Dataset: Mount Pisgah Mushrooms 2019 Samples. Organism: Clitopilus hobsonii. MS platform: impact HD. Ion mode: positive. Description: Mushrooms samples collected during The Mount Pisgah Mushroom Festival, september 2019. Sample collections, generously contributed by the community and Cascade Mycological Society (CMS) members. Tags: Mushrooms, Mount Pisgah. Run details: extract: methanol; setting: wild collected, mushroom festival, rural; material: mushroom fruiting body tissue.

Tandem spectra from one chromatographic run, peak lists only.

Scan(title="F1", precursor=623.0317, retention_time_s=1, m_z=np.array([623.0322, 559.0143, 558.0146, 541.0078, 540.0034, 477.9847, 475.9889, 457.9795, 455.9826, 415.9644, 413.9683, 393.9631, 373.9563, 353.9476, 351.9501, 331.9418, 289.9294]), intensity=np.array([100, 4, 27, 10, 78, 28, 16, 5, 15, 9, 9, 18, 4, 4, 6, 8, 5]))

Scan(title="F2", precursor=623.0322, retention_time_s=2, m_z=np.array([623.0318, 558.0156, 541.0085, 540.0038, 478.9835, 477.9859, 475.9882, 457.9770, 455.9817, 415.9658, 413.9694, 393.9642, 353.9449, 351.9530, 331.9436, 290.9125, 289.9310, 287.9356, 269.9230]), intensity=np.array([100, 26, 10, 87, 4, 28, 19, 5, 15, 10, 12, 17, 4, 7, 11, 4, 6, 5, 5]))

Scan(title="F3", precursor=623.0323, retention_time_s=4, m_z=np.array([623.0313, 559.0210, 558.0143, 541.0060, 540.0038, 477.9843, 475.9898, 457.9773, 455.9815, 415.9663, 413.9704, 393.9636, 352.9370, 351.9520, 333.9392, 331.9435, 329.9475, 291.9276, 289.9298]), intensity=np.array([100, 4, 28, 10, 80, 29, 16, 5, 14, 11, 11, 19, 3, 5, 5, 9, 4, 3, 4]))

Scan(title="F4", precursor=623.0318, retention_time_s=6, m_z=np.array([623.0322, 558.0144, 541.0085, 540.0049, 477.9858, 475.9893, 457.9812, 455.9826, 415.9674, 413.9703, 393.9630, 353.9470, 351.9510, 331.9421, 289.9304, 287.9370]), intensity=np.array([100, 24, 9, 83, 28, 18, 5, 17, 10, 13, 16, 5, 8, 8, 4, 4]))

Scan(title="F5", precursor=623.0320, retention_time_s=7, m_z=np.array([623.0315, 558.0135, 541.0052, 540.0039, 477.9852, 475.9907, 457.9763, 455.9839, 415.9654, 413.9701, 395.9597, 393.9637, 351.9502, 331.9425, 329.9467, 291.9264, 289.9292]), intensity=np.array([100, 25, 11, 81, 34, 18, 6, 16, 12, 13, 4, 20, 6, 10, 4, 4, 5]))

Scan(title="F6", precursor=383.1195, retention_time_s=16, m_z=np.array([245.0352, 221.0554, 206.0508, 205.0497, 204.0412, 203.0448, 185.0352, 178.0499, 168.0056, 167.0238, 161.0414, 161.0155, 160.0380, 158.9761, 143.0106, 142.0257, 127.0129, 124.9979, 124.0136, 115.0127, 114.0278, 101.0178, 100.0107, 96.9997, 96.0155, 84.9987]), intensity=np.array([8, 4, 3, 100, 5, 86, 14, 7, 6, 6, 3, 5, 60, 4, 25, 55, 4, 29, 13, 5, 12, 9, 5, 12, 9, 7]))

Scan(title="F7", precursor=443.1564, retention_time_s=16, m_z=np.array([383.0957, 322.1022, 245.0351, 221.0592, 204.0502, 203.0476, 185.0352, 178.0502, 168.0076, 167.0235, 161.0415, 160.0382, 157.0392, 145.0252, 143.0201, 142.0262, 139.0269, 127.0153, 124.9979, 124.0133, 114.0282, 101.0186, 100.0117, 97.0006, 96.0151]), intensity=np.array([3, 4, 7, 6, 9, 100, 23, 13, 7, 8, 6, 79, 5, 6, 24, 98, 4, 3, 16, 16, 24, 11, 7, 4, 11]))

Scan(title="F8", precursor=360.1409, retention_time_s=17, m_z=np.array([163.0380, 162.0536, 146.0304, 145.0262, 128.0163, 127.0136, 115.0120, 109.0012, 103.0111, 99.0153, 96.9999, 91.0092, 87.0137, 86.0012, 84.9983, 81.0040, 69.0017]), intensity=np.array([25, 4, 3, 83, 5, 65, 6, 24, 4, 9, 31, 7, 4, 4, 100, 6, 4]))

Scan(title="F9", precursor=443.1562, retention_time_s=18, m_z=np.array([322.1014, 221.0594, 204.0507, 203.0476, 185.0359, 178.0498, 168.0074, 167.0228, 161.0423, 160.0382, 144.0285, 143.0214, 142.0261, 124.9983, 124.0138, 114.0281, 101.0187, 100.0100, 96.9996, 96.0157, 84.9989]), intensity=np.array([6, 5, 8, 100, 27, 10, 6, 6, 4, 75, 3, 21, 94, 12, 17, 22, 10, 7, 5, 10, 5]))

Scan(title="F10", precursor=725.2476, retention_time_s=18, m_z=np.array([383.1180, 383.0703, 382.0746, 381.0714, 365.1078, 322.1032, 221.0595, 204.0508, 203.0476, 185.0355, 178.0506, 168.0078, 167.0237, 161.0400, 160.0383, 143.0218, 142.0260, 124.9977, 124.0136, 114.0282]), intensity=np.array([3, 4, 7, 50, 7, 9, 17, 8, 100, 23, 8, 4, 3, 3, 36, 6, 30, 3, 4, 5]))

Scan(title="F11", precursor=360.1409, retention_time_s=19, m_z=np.array([163.0389, 146.0287, 145.0260, 128.0167, 127.0135, 115.0127, 109.0013, 99.0158, 96.9994, 91.0099, 87.0137, 86.0013, 84.9982, 81.0031, 72.9965, 69.0013]), intensity=np.array([15, 5, 71, 4, 60, 8, 21, 9, 38, 7, 3, 5, 100, 7, 4, 5]))

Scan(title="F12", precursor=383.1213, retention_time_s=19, m_z=np.array([221.0577, 205.0499, 204.0498, 203.0472, 185.0359, 178.0506, 168.0078, 167.0219, 161.0416, 160.0384, 143.0114, 142.0259, 126.0002, 124.9977, 124.0139, 118.0600, 115.0138, 114.0281, 101.0192, 100.0111, 96.9999, 96.0155, 84.9980]), intensity=np.array([4, 31, 9, 100, 19, 7, 10, 5, 4, 74, 37, 91, 5, 42, 24, 9, 5, 23, 13, 9, 11, 15, 6]))

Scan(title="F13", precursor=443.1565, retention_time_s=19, m_z=np.array([322.1016, 221.0597, 204.0503, 203.0479, 185.0358, 178.0512, 168.0070, 167.0234, 161.0406, 160.0385, 145.0280, 144.0265, 143.0202, 142.0260, 139.0267, 127.0163, 124.9979, 124.0133, 114.0283, 101.0184, 100.0114, 96.9995, 96.0155, 85.0001]), intensity=np.array([3, 8, 8, 100, 24, 13, 7, 7, 5, 74, 3, 3, 19, 90, 4, 3, 17, 14, 23, 12, 5, 7, 13, 3]))

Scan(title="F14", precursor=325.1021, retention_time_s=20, m_z=np.array([239.0270, 176.9902, 163.0388, 158.9784, 145.0259, 136.0370, 127.0138, 115.0120, 109.0014, 100.9955, 99.0165, 98.9456, 98.0046, 96.9997, 87.0141, 84.9983, 81.0018, 69.0012]), intensity=np.array([4, 4, 6, 3, 39, 5, 48, 9, 22, 4, 8, 7, 4, 32, 4, 100, 5, 9]))

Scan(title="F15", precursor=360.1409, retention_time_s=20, m_z=np.array([261.0127, 218.9995, 188.9899, 176.9878, 163.0390, 158.9745, 146.0281, 145.0256, 128.0157, 127.0135, 115.0123, 109.0009, 99.0155, 96.9995, 91.0105, 87.0138, 86.0020, 84.9983, 81.0031, 72.9969, 69.0013]), intensity=np.array([5, 3, 4, 3, 19, 6, 5, 61, 6, 56, 11, 23, 11, 36, 6, 4, 4, 100, 6, 3, 7]))

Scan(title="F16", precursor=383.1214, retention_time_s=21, m_z=np.array([205.0506, 204.0506, 203.0474, 185.0350, 178.0511, 168.0080, 167.0229, 161.0421, 160.0382, 145.0264, 144.0137, 143.0107, 142.0258, 125.9995, 124.9980, 124.0140, 115.0138, 114.0285, 101.0189, 100.0098, 96.9996, 96.0156, 84.9987]), intensity=np.array([12, 7, 100, 14, 8, 9, 7, 5, 72, 4, 4, 40, 92, 4, 41, 20, 4, 16, 11, 5, 11, 10, 7]))

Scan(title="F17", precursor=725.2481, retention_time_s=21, m_z=np.array([365.1057, 322.1013, 221.0597, 204.0509, 203.0477, 185.0354, 178.0505, 161.0411, 160.0388, 143.0221, 142.0258, 124.9982, 124.0142, 114.0284]), intensity=np.array([8, 9, 16, 9, 100, 21, 7, 3, 36, 7, 34, 4, 4, 4]))

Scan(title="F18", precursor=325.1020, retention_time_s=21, m_z=np.array([239.0283, 192.0667, 163.0371, 158.9770, 145.0261, 136.0374, 128.0173, 127.0135, 115.0118, 109.0010, 100.9952, 99.0154, 98.9463, 96.9997, 91.0107, 87.0139, 86.0015, 84.9980, 81.0040, 72.9964, 69.0012]), intensity=np.array([3, 4, 8, 5, 37, 7, 6, 46, 10, 19, 5, 11, 3, 34, 6, 11, 4, 100, 6, 3, 12]))

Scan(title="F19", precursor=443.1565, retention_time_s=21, m_z=np.array([322.1027, 276.9874, 258.0809, 234.9736, 221.0581, 205.0537, 204.0511, 203.0477, 186.0407, 185.0368, 178.0504, 168.0103, 167.0227, 161.0417, 160.0380, 144.0282, 143.0211, 142.0262, 140.0110, 139.0252, 136.0378, 124.9977, 124.0132, 115.0142, 114.0289, 102.0251, 101.0191, 100.0106, 96.9993, 96.0161]), intensity=np.array([3, 8, 9, 4, 6, 5, 8, 100, 4, 23, 11, 5, 5, 5, 82, 5, 24, 100, 4, 5, 6, 18, 13, 3, 27, 4, 10, 3, 7, 10]))

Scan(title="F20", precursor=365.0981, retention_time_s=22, m_z=np.array([365.0957, 204.0360, 203.0342, 200.9904, 185.0321, 182.0622, 165.0328, 158.9754, 142.0257, 136.0506, 124.0152, 119.0239, 114.0261, 113.0046, 96.0154, 84.9965]), intensity=np.array([100, 3, 38, 1, 2, 5, 7, 2, 2, 8, 1, 1, 1, 2, 4, 2]))

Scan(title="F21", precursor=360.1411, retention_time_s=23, m_z=np.array([213.0770, 212.9918, 200.9864, 182.0608, 180.0800, 176.9887, 170.9796, 170.0650, 168.9721, 166.0651, 166.0337, 165.0318, 163.0371, 162.0518, 158.9718, 153.0386, 152.0007, 150.9612, 147.0226, 145.0255, 136.0496, 127.0131, 123.0192, 115.0097, 109.0004, 103.0137, 99.0159, 98.9446, 96.9989, 96.0509, 91.0081, 86.0650, 84.9982, 81.0022, 72.9973, 69.0023]), intensity=np.array([10, 5, 7, 19, 13, 6, 6, 5, 5, 6, 6, 38, 14, 5, 5, 5, 6, 5, 5, 65, 33, 50, 18, 6, 33, 7, 15, 7, 19, 5, 5, 9, 100, 6, 9, 6]))

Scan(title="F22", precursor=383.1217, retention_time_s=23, m_z=np.array([345.1510, 268.0914, 230.1246, 228.9991, 221.0583, 205.0484, 204.0536, 203.0479, 194.9410, 185.0363, 178.0486, 168.0078, 167.0218, 165.0319, 160.0379, 143.0110, 142.0255, 140.0433, 140.0090, 139.0236, 136.0372, 127.0140, 126.0005, 124.9978, 124.0141, 119.0201, 118.0594, 115.0148, 114.0282, 101.0196, 101.0036, 100.0121, 97.0003, 96.0142, 86.0672, 85.0000]), intensity=np.array([3, 4, 5, 4, 5, 5, 8, 100, 3, 9, 7, 8, 4, 6, 64, 30, 88, 5, 3, 5, 26, 4, 5, 38, 24, 4, 3, 5, 22, 20, 5, 3, 19, 7, 7, 4]))

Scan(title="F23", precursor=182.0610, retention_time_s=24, m_z=np.array([147.0200, 137.0551, 136.0509, 124.0197, 123.0182, 120.0259, 119.0230, 118.0383, 107.0214, 105.0184, 103.0266, 95.0202, 92.0280, 91.0248, 77.0073]), intensity=np.array([9, 7, 58, 4, 44, 4, 59, 5, 22, 4, 4, 44, 5, 100, 5]))

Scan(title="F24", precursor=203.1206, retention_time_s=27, m_z=np.array([160.0520, 160.0169, 158.0969, 145.0435, 132.9453, 128.0457, 116.9461, 110.0432, 109.0385, 105.0415, 103.0300, 98.9502, 98.0322, 93.0116, 87.0707, 86.0661, 84.9282, 69.0387]), intensity=np.array([8, 5, 15, 6, 7, 6, 5, 5, 4, 13, 5, 7, 6, 4, 9, 100, 5, 6]))

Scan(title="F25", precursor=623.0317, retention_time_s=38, m_z=np.array([623.0314, 558.0129, 541.0076, 540.0035, 478.9831, 477.9849, 475.9892, 457.9781, 455.9828, 415.9672, 413.9711, 395.9584, 393.9625, 353.9466, 351.9504, 333.9373, 331.9425, 289.9298]), intensity=np.array([100, 27, 8, 81, 4, 31, 19, 5, 16, 12, 13, 4, 17, 4, 7, 4, 8, 5]))

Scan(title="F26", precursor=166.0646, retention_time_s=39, m_z=np.array([149.0838, 147.0664, 135.0669, 123.0654, 122.0623, 121.0578, 120.0551, 118.0386, 105.0413, 104.0295, 103.0255, 102.0198, 95.0232, 93.0414, 91.0265, 84.9294, 79.0249, 77.0074]), intensity=np.array([7, 4, 6, 5, 5, 18, 100, 6, 8, 9, 85, 4, 4, 7, 10, 20, 7, 8]))

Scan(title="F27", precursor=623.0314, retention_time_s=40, m_z=np.array([623.0323, 558.0153, 541.0068, 540.0040, 477.9855, 475.9889, 457.9786, 455.9825, 415.9666, 413.9697, 395.9586, 393.9631, 353.9485, 351.9510, 331.9430, 291.9284, 289.9303, 287.9335]), intensity=np.array([100, 23, 10, 79, 34, 15, 5, 16, 11, 11, 4, 16, 4, 7, 8, 4, 5, 4]))

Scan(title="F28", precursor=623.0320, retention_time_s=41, m_z=np.array([623.0308, 559.0174, 558.0140, 541.0060, 540.0038, 477.9846, 475.9895, 457.9774, 455.9836, 415.9648, 413.9700, 393.9621, 353.9482, 351.9508, 331.9442, 311.9386, 290.9146, 289.9293]), intensity=np.array([100, 4, 28, 8, 78, 33, 21, 5, 15, 12, 11, 15, 5, 8, 10, 4, 4, 6]))

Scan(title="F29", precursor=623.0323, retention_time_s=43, m_z=np.array([623.0319, 558.0152, 541.0067, 540.0034, 477.9853, 475.9888, 457.9795, 455.9813, 415.9654, 413.9706, 393.9634, 351.9485, 331.9429]), intensity=np.array([100, 26, 10, 84, 28, 17, 6, 15, 10, 9, 16, 7, 9]))

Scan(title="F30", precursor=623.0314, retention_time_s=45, m_z=np.array([623.0313, 558.0140, 541.0037, 540.0041, 477.9849, 475.9886, 457.9781, 455.9827, 415.9651, 413.9703, 393.9622, 353.9437, 351.9529, 331.9424]), intensity=np.array([100, 22, 9, 70, 30, 14, 4, 11, 11, 10, 12, 4, 4, 7]))

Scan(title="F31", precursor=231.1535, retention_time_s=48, m_z=np.array([229.1199, 207.0017, 200.9857, 191.0019, 186.9958, 179.0092, 176.9630, 172.9922, 164.9610, 161.9980, 160.9950, 158.9689, 155.9825, 154.9776, 153.9311, 148.9939, 142.0526, 110.0408, 98.9471, 95.0215, 87.0687, 86.0662, 84.9985, 84.9296, 83.0180, 74.0290, 69.0363]), intensity=np.array([5, 14, 8, 6, 5, 5, 6, 12, 9, 8, 22, 6, 5, 12, 9, 6, 6, 6, 10, 8, 7, 100, 19, 14, 5, 10, 16]))

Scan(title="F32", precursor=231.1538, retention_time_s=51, m_z=np.array([205.0843, 201.0834, 191.0048, 188.9955, 186.9939, 170.9846, 146.9778, 142.9794, 138.9820, 130.0411, 116.0439, 98.9458, 87.0696, 86.0664, 85.0013, 84.9256, 70.0320, 69.0377]), intensity=np.array([4, 4, 5, 10, 5, 4, 5, 4, 4, 4, 12, 6, 6, 100, 7, 4, 19, 14]))

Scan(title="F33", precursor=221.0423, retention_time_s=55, m_z=np.array([221.0420, 187.0715, 186.0696, 185.0624, 170.0507, 169.0419, 168.0366, 159.0579, 120.0553, 109.0439, 108.0404, 107.0330, 78.9982]), intensity=np.array([22, 9, 100, 73, 6, 10, 3, 10, 10, 4, 62, 26, 3]))

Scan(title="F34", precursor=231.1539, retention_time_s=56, m_z=np.array([207.0052, 188.9952, 172.9900, 171.0139, 169.0774, 160.9986, 159.0044, 154.9778, 148.9949, 148.0550, 136.9670, 132.0801, 129.0507, 128.9972, 116.0444, 107.0541, 105.0419, 98.9930, 86.0659, 84.9290, 84.0507, 73.0525, 72.0487, 70.0327]), intensity=np.array([5, 6, 5, 4, 5, 12, 7, 5, 4, 4, 7, 9, 6, 4, 25, 5, 9, 4, 79, 5, 4, 6, 100, 5]))

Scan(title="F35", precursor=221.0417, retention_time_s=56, m_z=np.array([221.0415, 187.0726, 186.0699, 185.0623, 170.0502, 169.0422, 160.0656, 159.0570, 134.0466, 120.0535, 109.0438, 108.0410, 107.0330]), intensity=np.array([25, 8, 100, 80, 7, 8, 3, 6, 3, 5, 5, 62, 22]))

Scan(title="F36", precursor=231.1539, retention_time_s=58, m_z=np.array([188.9921, 179.0074, 164.9617, 160.9975, 158.9742, 154.9777, 142.9816, 136.9659, 130.0393, 118.0569, 116.0436, 91.0239, 86.0667, 84.9304, 72.0491, 70.0324]), intensity=np.array([8, 9, 9, 11, 5, 7, 8, 15, 8, 7, 32, 9, 100, 13, 32, 13]))

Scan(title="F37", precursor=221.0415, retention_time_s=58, m_z=np.array([221.0416, 187.0723, 186.0694, 185.0618, 170.0485, 169.0408, 159.0559, 158.0491, 108.0402, 107.0330]), intensity=np.array([21, 9, 100, 82, 5, 3, 6, 3, 58, 28]))

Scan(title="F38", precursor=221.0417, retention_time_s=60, m_z=np.array([221.0400, 188.9543, 187.0732, 186.0702, 185.0623, 169.0427, 161.1060, 159.0588, 134.9171, 115.0259, 110.0528, 109.0443, 108.0398, 107.0337, 84.9286, 81.0225]), intensity=np.array([12, 3, 11, 100, 74, 5, 3, 5, 4, 3, 3, 5, 41, 20, 6, 3]))

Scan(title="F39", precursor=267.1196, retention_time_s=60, m_z=np.array([221.1113, 219.0162, 200.9862, 191.0036, 189.1078, 182.9762, 177.0946, 176.0842, 168.0371, 166.0661, 154.9779, 136.9648, 136.8948, 136.0367, 134.9784, 132.0570, 131.0259, 130.9755, 121.0584, 120.0550, 109.0730, 103.0234, 84.0143, 74.0284]), intensity=np.array([6, 6, 9, 8, 5, 6, 6, 8, 5, 33, 5, 9, 5, 20, 5, 5, 6, 7, 11, 100, 5, 7, 7, 22]))

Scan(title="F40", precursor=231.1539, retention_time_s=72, m_z=np.array([218.9984, 207.0039, 179.0090, 164.9713, 160.9966, 154.9790, 142.9855, 136.9648, 116.0433, 110.9476, 98.9595, 86.0669, 84.9284, 72.0488]), intensity=np.array([4, 7, 3, 4, 13, 8, 4, 6, 6, 5, 3, 13, 8, 100]))
